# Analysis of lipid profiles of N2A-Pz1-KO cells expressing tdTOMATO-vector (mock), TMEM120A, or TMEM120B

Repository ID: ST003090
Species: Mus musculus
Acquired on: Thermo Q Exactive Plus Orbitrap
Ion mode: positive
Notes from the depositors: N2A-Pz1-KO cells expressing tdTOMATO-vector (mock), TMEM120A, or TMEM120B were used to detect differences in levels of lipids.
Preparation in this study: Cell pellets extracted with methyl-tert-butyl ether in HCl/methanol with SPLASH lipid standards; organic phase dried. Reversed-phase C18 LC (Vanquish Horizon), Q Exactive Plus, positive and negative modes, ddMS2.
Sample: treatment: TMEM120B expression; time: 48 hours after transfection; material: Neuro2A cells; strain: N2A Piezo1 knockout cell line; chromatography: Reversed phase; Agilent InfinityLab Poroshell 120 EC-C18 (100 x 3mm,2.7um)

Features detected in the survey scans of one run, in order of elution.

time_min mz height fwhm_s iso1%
12.17 898.2709 7.0e4 25 -
12.17 788.5424 6.9e4 16 -
12.18 376.2968 1.7e5 11 -
12.18 401.3811 1.6e5 11 -
12.18 858.2778 7.7e4 19 -
12.19 769.4977 2.7e5 15 -
12.19 876.2891 1.6e5 23 46
12.19 504.4403 1.4e5 13 38
12.19 317.2444 1.3e5 9 -
12.19 386.3621 9.9e4 13 -
12.19 638.5707 7.8e4 11 64
12.19 791.4796 7.0e4 14 -
12.20 796.2614 4.4e5 14 36
12.20 747.5159 2.6e5 15 44
12.20 777.5822 2.2e5 15 -
12.20 382.3672 1.9e5 11 -
12.20 445.4357 1.3e5 9 -
12.20 355.3677 1.1e5 10 -
12.20 515.4062 1.0e5 13 -
12.20 402.3933 7.6e4 25 -
12.21 400.3777 6.4e5 11 -
12.21 744.5136 3.7e5 9 -
12.21 422.3596 3.1e5 9 36
12.21 321.3146 2.5e5 11 -
12.21 314.3047 2.5e5 12 19
12.21 819.3375 2.3e5 36 31
12.21 409.3281 1.9e5 18 -
12.21 396.3941 1.8e5 9 29
12.21 437.2867 1.3e5 11 -
12.21 352.3203 1.3e5 12 -
12.21 698.4719 1.1e5 11 -
12.21 798.5608 9.6e4 13 49
12.21 470.3830 9.4e4 11 -
12.21 680.5211 8.2e4 10 -
12.21 661.5265 7.2e4 10 -
12.21 750.5269 7.1e4 15 -
12.22 369.3831 5.6e5 11 27
12.22 697.6569 3.1e5 8 50
12.22 752.5059 2.4e5 24 -
12.22 812.5415 1.4e5 14 -
12.22 770.5014 1.1e5 15 -
12.22 523.2989 1.0e5 11 48
12.22 393.3694 9.2e4 13 -
12.22 552.4250 8.8e4 11 -
12.22 760.5460 8.5e4 11 -
12.22 385.3306 8.3e4 16 -
12.23 729.5052 1.3e5 16 57
12.23 831.4977 1.2e5 17 -
12.23 442.3261 8.5e4 9 -
12.23 375.1559 2.8e5 12 -
12.23 404.3727 1.9e5 12 31
12.23 810.5110 1.4e5 25 -
12.23 527.4647 8.3e4 21 -
12.23 905.5136 7.4e4 25 -
12.23 558.4873 7.1e4 17 -
12.24 365.1352 2.3e5 13 25
12.24 745.5170 1.6e5 9 -
12.24 855.5408 1.5e5 36 -
12.24 802.6514 1.0e5 7 41
12.24 467.3244 8.3e4 8 -
12.25 365.3019 3.8e5 15 28
12.25 778.5217 1.3e5 22 58
12.25 387.3461 1.2e5 10 -
12.25 753.5093 1.2e5 26 -
12.26 420.4039 2.1e5 10 -
12.26 928.5742 1.9e5 19 52
12.26 330.2456 1.7e5 11 -
12.26 770.5291 1.3e5 9 -
12.26 385.3456 1.1e5 11 -
12.26 720.2328 1.1e5 11 -
12.26 548.4644 9.4e4 7 -
12.26 377.3009 7.6e4 12 -
12.27 748.5473 5.3e5 11 46
12.27 516.4252 2.1e5 12 34
12.27 826.5426 2.0e5 13 54
12.27 758.2846 1.5e5 47 39
12.27 411.2449 1.3e5 13 -
12.27 340.3564 1.0e5 9 -
12.27 355.3201 8.9e4 12 -
12.27 376.1593 7.0e4 18 -
12.27 409.2366 7.0e4 33 -
12.28 676.4900 4.5e5 16 42
12.28 383.3147 1.7e5 11 30
12.28 896.2550 1.4e5 16 36
12.28 367.3563 1.2e5 16 -
12.28 576.4825 9.8e4 12 -
12.28 384.3828 9.6e4 12 -
12.28 545.4597 9.5e4 13 -
12.28 490.4005 7.2e4 8 -
12.29 526.4612 2.0e5 21 -
12.29 474.3781 1.6e5 11 -
12.29 368.3516 1.4e5 8 -
12.29 939.5941 1.3e5 8 61
12.29 560.4514 8.7e4 9 -
12.29 838.5579 6.3e5 14 53
12.29 793.3230 9.3e4 7 -
12.29 536.4431 7.1e4 13 -
12.29 676.2067 6.9e4 8 -
12.29 771.5326 6.9e4 9 -
12.29 811.5141 6.9e4 17 -
12.30 489.3973 3.1e5 11 -
12.30 367.2601 1.3e5 8 -
12.30 368.2636 8.3e4 17 -
12.30 443.3036 8.2e4 22 -
12.31 843.5133 2.4e5 13 56
12.31 904.5508 2.1e5 18 65
12.31 494.4560 1.5e5 8 37
12.32 874.2731 4.3e5 28 -
12.32 363.3079 1.9e5 10 -
12.32 821.5310 1.6e5 14 51
12.32 721.5004 1.2e5 11 43
12.32 385.2730 9.9e4 14 -
12.32 962.6699 8.1e4 10 -
12.32 618.4719 8.0e4 11 -
12.33 549.4870 3.9e5 13 39
12.33 544.4564 2.9e5 13 -
12.33 743.4822 1.9e5 11 -
12.33 413.3618 8.4e4 15 -
12.34 566.4536 1.6e5 13 -
12.34 795.5134 1.5e5 17 -
12.35 738.5270 5.0e5 12 45
12.35 430.3884 1.9e5 16 -
12.36 355.2576 1.6e5 9 26
12.36 744.4861 9.1e4 9 -
12.36 337.2732 8.3e4 15 -
12.36 623.5024 7.5e4 18 -
12.37 734.4955 6.8e5 13 39
12.37 339.3252 3.8e5 11 -
12.37 900.5582 2.1e5 17 52
12.37 952.5740 1.8e5 24 -
12.37 919.3306 8.3e4 38 -
12.37 804.5229 7.7e4 12 -
12.38 756.4774 1.6e5 10 43
12.38 879.4956 9.8e4 12 50
12.39 857.5135 4.4e5 13 47
12.39 835.5313 4.1e5 22 -
12.39 359.3513 1.1e5 11 -
12.39 712.5121 7.6e4 22 -
12.40 881.5137 4.0e5 9 51
12.40 859.5325 3.7e5 11 -
12.40 961.3778 1.5e5 31 -
12.40 642.4353 1.2e5 14 41
12.40 435.3437 1.1e5 12 -
12.40 796.5167 8.4e4 11 -
12.41 599.5024 4.3e5 11 48
12.41 379.3175 2.3e5 9 28
12.41 903.4956 9.3e4 7 61
12.42 376.3778 1.5e5 11 -
12.42 340.3283 1.0e5 12 -
12.42 755.5208 7.1e4 15 -
12.42 703.9089 2.2e5 7 66
12.42 860.5361 1.8e5 11 -
12.42 411.3256 1.6e5 10 -
12.42 714.8999 1.6e5 5 81
12.42 875.2765 1.5e5 29 -
12.42 694.4225 1.2e5 11 53
12.42 773.5323 1.1e5 15 54
12.43 848.6055 1.9e5 12 28
12.43 369.3356 1.5e5 14 -
12.43 723.5164 9.4e4 10 -
12.44 693.9212 3.9e5 8 16
12.44 809.5143 2.2e5 12 -
12.44 830.5752 2.1e5 11 51
12.44 410.3173 1.9e5 11 -
12.44 373.3781 1.6e5 10 23
12.44 388.3524 9.8e4 12 -
12.45 338.3047 3.1e5 18 -
12.45 493.4073 3.0e5 23 18
12.45 803.5218 2.3e5 23 -
12.45 428.3516 1.7e5 11 34
12.45 953.5775 1.0e5 23 -
12.46 847.6020 3.7e5 11 -
12.46 931.5299 1.1e5 9 51
12.46 639.4778 9.6e4 15 -
12.46 975.3933 8.4e4 32 -
12.46 718.5561 6.8e4 11 -
12.47 808.5108 3.5e5 15 -
12.47 640.5863 3.4e5 12 42
12.47 926.5737 3.3e5 10 47
12.47 610.5757 1.4e5 12 -
12.47 830.4928 7.8e4 11 -
12.48 760.5110 6.5e5 15 -
12.48 702.5057 3.5e5 20 48
12.48 884.5748 2.3e5 24 -
12.48 772.5168 1.9e5 13 -
12.49 313.2730 3.3e5 18 21
12.49 638.4744 2.6e5 13 -
12.49 1181.7501 2.1e5 10 66
12.49 523.4712 1.4e5 13 35
12.49 890.6549 1.3e5 10 56
12.49 649.5179 9.1e4 15 49
12.49 602.3696 1.7e5 8 -
12.50 771.5134 3.9e5 14 -
12.50 591.3786 3.7e5 7 76
12.50 929.5109 2.3e5 10 46
12.50 792.3095 1.3e5 33 -
12.50 782.4925 1.2e5 16 -
12.50 497.4221 8.6e4 12 -
12.50 788.5437 8.2e4 8 -
12.50 793.4957 7.7e4 11 -
12.50 888.5564 7.4e4 10 -
12.51 445.3667 9.2e4 11 -
12.51 477.3680 9.1e4 22 -
12.51 548.5029 6.9e4 29 -
12.52 697.5240 3.4e5 11 -
12.52 717.5527 1.3e5 13 -
12.52 592.3818 1.0e5 8 -
12.53 791.3060 4.1e5 33 -
12.53 450.3570 2.0e5 23 -
12.53 840.5219 1.5e5 16 -
12.53 536.5027 1.5e5 14 -
12.53 722.4947 1.3e5 10 -
12.53 602.8712 1.1e5 9 -
12.53 962.3810 7.1e4 30 -
12.55 755.5547 4.1e5 13 42
12.55 761.5144 3.0e5 14 -
12.55 698.5272 1.1e5 11 -
12.55 742.5596 4.8e5 11 49
12.55 599.4271 4.2e5 10 34
12.55 705.9256 3.6e5 11 -
12.55 750.5352 2.7e5 15 32
12.55 731.5208 2.4e5 13 56
12.55 762.5628 1.1e5 18 48
12.55 572.5528 1.1e5 11 -
12.55 534.4871 8.8e4 7 -
12.56 802.5189 3.5e5 22 -
12.56 569.5404 1.1e5 9 -
12.57 416.4091 1.5e5 12 -
12.57 321.2781 8.8e4 16 -
12.57 823.6020 8.5e4 7 67
12.57 734.5683 8.4e4 14 -
12.57 867.5759 8.3e4 18 -
12.57 841.5245 7.7e4 15 -
12.58 790.5576 6.2e5 15 49
12.58 571.5497 5.0e5 11 -
12.58 706.4273 2.7e5 12 65
12.58 761.5923 2.2e5 11 32
12.58 786.6298 2.1e5 12 50
12.58 626.2144 1.2e5 9 -
12.58 713.5092 1.0e5 8 -
12.58 841.5771 9.7e4 23 -
12.58 716.9167 8.7e4 5 52
12.59 614.3812 1.6e5 5 62
12.59 758.5799 1.2e5 10 -
12.59 442.3883 7.6e4 17 -
12.59 782.5889 7.0e4 13 -
12.59 821.6082 6.8e4 12 -
12.60 930.5890 2.0e5 20 53
12.61 393.3330 2.4e5 9 28
12.61 785.4650 7.9e4 9 -
12.61 379.3562 7.7e4 18 -
12.61 860.5255 7.5e4 5 -
12.61 408.3098 6.9e4 11 -
12.61 834.5266 3.5e5 16 -
12.61 799.5338 1.7e5 13 -
12.61 395.3987 1.1e5 11 -
12.61 752.5387 1.0e5 14 -
12.61 828.5572 1.0e5 13 -
12.61 876.6669 8.1e4 16 -
12.61 628.4560 7.9e4 8 -
12.61 355.3351 7.6e4 11 -
12.61 935.5455 7.4e4 12 -
12.62 782.5434 4.5e5 30 -
12.62 861.5481 3.7e5 18 -
12.62 630.4457 3.5e5 10 -
12.62 354.3439 2.3e5 11 -
12.62 819.5110 1.9e5 11 -
12.62 461.3979 1.7e5 13 40
12.63 814.5578 1.4e5 12 -
12.63 954.5893 1.1e5 18 51
12.63 487.3750 9.1e4 9 -
12.64 431.1779 4.8e5 11 29
12.64 399.3461 2.6e5 18 26
12.64 720.5159 1.3e5 14 48
12.64 833.5125 9.6e4 11 -
12.64 462.4297 9.5e4 10 -
12.65 845.5520 4.1e5 9 46
12.65 666.6019 4.0e5 13 48
12.65 664.4900 3.6e5 15 38
12.65 552.4973 1.4e5 11 44
12.65 631.4492 1.3e5 10 -
12.65 820.5145 8.7e4 15 -
12.65 656.4615 7.3e4 7 -
12.66 738.5628 4.5e5 13 44
12.66 716.5205 2.0e5 25 -
12.66 383.3299 1.6e5 14 -
12.66 821.5521 1.1e5 12 -
12.66 409.3091 7.2e4 13 -
12.66 815.5611 7.0e4 12 -
12.67 862.5512 1.8e5 17 -
12.67 585.5231 1.3e5 9 -
12.67 862.6511 1.1e5 26 -
12.67 862.5777 8.5e4 10 -
12.67 820.2260 7.3e4 8 -
12.68 634.4794 6.7e5 14 -
12.68 433.3299 4.0e5 20 31
12.68 567.4205 1.6e5 11 -
12.68 699.9258 1.0e5 8 81
12.68 604.3865 1.0e5 7 61
12.68 723.5394 5.9e5 9 41
12.68 601.5181 5.7e5 18 44
12.68 739.5254 2.9e5 10 -
12.68 811.5290 2.6e5 33 -
12.68 589.5180 1.1e5 13 -
12.68 532.4715 8.7e4 12 -
12.68 911.5634 8.4e4 15 -
12.68 801.5631 7.5e4 6 -
12.68 738.4895 7.2e4 7 -
12.69 435.3589 3.3e5 11 -
12.69 883.5293 2.8e5 18 53
12.69 867.5339 9.6e4 9 -
12.69 829.5382 9.6e4 17 -
12.70 566.4170 5.2e5 10 -
12.70 551.5025 3.1e5 11 -
12.70 839.5478 2.6e5 20 -
12.70 635.4827 2.5e5 16 -
12.70 745.4972 8.2e4 8 -
12.70 832.5085 7.1e4 13 -
12.71 740.5428 2.5e5 10 -
12.71 537.4826 1.3e5 9 -
12.72 522.4636 3.3e5 10 -
12.72 828.5350 1.4e5 20 -
12.72 723.5156 7.3e4 9 -
12.73 395.3487 1.6e5 8 -
12.73 893.5494 1.4e5 8 61
12.73 794.5314 1.2e5 14 59
12.73 804.6091 1.2e5 20 -
12.73 612.5421 9.8e4 12 -
12.73 436.3621 8.7e4 10 -
12.73 423.3612 7.1e4 12 -
12.74 536.4793 3.8e5 11 -
12.74 390.3932 3.8e5 11 -
12.74 1065.7022 3.7e5 10 61
12.74 1087.6842 1.8e5 7 64
12.74 691.5085 1.1e5 20 -
12.74 774.5262 9.1e4 13 -
12.74 374.3701 8.9e4 9 -
12.74 311.3300 8.2e4 16 -
12.74 871.5677 6.6e5 11 46
12.74 364.3202 3.5e5 10 24
12.74 808.5583 2.1e5 15 -
12.74 888.5939 2.0e5 7 -
12.74 916.5891 1.4e5 10 -
12.74 533.8568 1.0e5 8 -
12.74 362.3383 1.0e5 8 -
12.74 636.4585 7.6e4 8 -
12.75 786.5263 4.8e5 22 50
12.75 728.5215 3.4e5 21 53
12.75 611.5384 2.2e5 12 -
12.75 654.6016 1.0e5 12 -
12.75 364.2321 1.0e5 45 -
12.75 365.3043 9.3e4 12 -
12.75 870.5957 7.8e4 21 -
12.76 373.3667 3.1e5 11 -
12.76 568.3569 1.2e5 10 -
12.76 741.5457 1.2e5 10 -
12.76 501.3889 1.0e5 8 -
12.76 385.4142 9.5e4 10 -
12.76 956.6050 9.3e4 12 -
12.76 391.3966 8.6e4 10 -
12.77 708.5520 2.4e5 11 49
12.77 823.2954 1.3e5 21 -
12.77 806.5888 1.1e5 14 44
12.77 889.5972 1.0e5 11 -
12.77 347.2936 7.0e4 7 -
12.78 751.5656 4.6e5 15 32
12.78 869.5924 3.2e5 24 -
12.78 690.5056 2.5e5 15 -
12.78 769.5663 1.2e5 11 -
12.78 606.5431 9.3e4 14 -
12.78 508.5080 7.3e4 10 -
12.79 818.5888 3.3e5 16 -
12.79 866.5721 1.9e5 26 -
12.79 533.3551 1.2e5 9 -
12.79 1135.7073 1.0e5 11 92
12.79 639.4355 8.7e4 10 -
12.79 896.5838 7.0e4 6 -
12.80 693.6208 1.1e5 13 -
12.80 871.6286 1.0e5 10 -
12.80 823.5450 9.7e4 11 -
12.80 369.3507 8.8e4 20 -
12.80 854.5522 8.6e4 14 -
12.80 344.1564 8.0e4 8 -
12.81 868.5892 5.6e5 25 -
12.81 341.3598 3.3e5 10 -
12.81 652.4471 1.7e5 8 -
12.81 677.5590 1.3e5 12 -
12.81 738.6454 1.1e5 13 -
12.81 908.6203 1.1e5 6 -
12.81 746.5311 1.0e5 15 -
12.81 783.5479 1.0e5 26 -
12.81 824.5443 8.9e4 16 -
12.81 1024.6756 8.0e4 10 -
12.81 801.5496 5.2e5 11 59
12.81 685.5495 4.2e5 13 -
12.81 765.5817 2.6e5 12 -
12.81 651.5332 2.1e5 11 -
12.81 638.4322 1.5e5 10 -
12.81 711.5397 1.4e5 13 47
12.81 933.5445 1.3e5 21 66
